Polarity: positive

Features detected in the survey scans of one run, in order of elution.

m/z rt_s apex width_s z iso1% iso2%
112.959 33 8.1e0 4 - - -
114.972 34 8.4e0 9 - - -
128.958 34 3.4e1 5 - - -
118.954 34 1.3e1 4 - - -
156.963 34 9.3e0 4 - - -
186.954 36 3.0e1 3 - - -
135.944 36 9.5e0 3 - - -
113.969 36 5.9e1 29 - - -
130.011 36 1.1e1 5 - - -
142.969 37 1.2e1 4 - - -
117.939 37 2.9e1 8 - - -
107.954 37 1.0e1 7 - - -
145.934 38 2.7e1 8 - - -
112.962 39 8.4e0 3 - - -
130.973 40 3.8e1 3 - - -
146.169 41 4.1e1 3 - - -
152.037 42 2.3e1 4 - - -
100.029 42 3.8e1 4 - - -
444.802 43 5.9e1 4 - - -
643.822 43 4.9e1 3 - - -
411.900 43 3.7e1 3 - - -
105.008 43 2.9e1 4 - - -
130.024 43 2.4e1 4 - - -
133.006 43 2.8e1 3 - - -
129.022 43 2.4e1 4 - - -
185.960 43 1.7e1 2 - - -
265.929 44 3.4e1 4 - - -
153.952 44 1.8e1 4 - - -
1066.428 46 6.2e1 2 - - -
1065.419 46 4.9e1 3 - - -
1057.449 46 4.3e1 3 - - -
1166.369 47 6.2e1 2 - - -
1286.296 47 5.3e1 2 - - -
1350.272 47 5.0e1 2 - - -
1125.389 47 4.6e1 3 - - -
428.797 47 4.5e1 2 - - -
863.545 47 3.6e1 3 - - -
938.479 47 6.4e1 3 - - -
1157.383 47 5.6e1 2 - - -
720.546 47 3.8e1 4 - - -
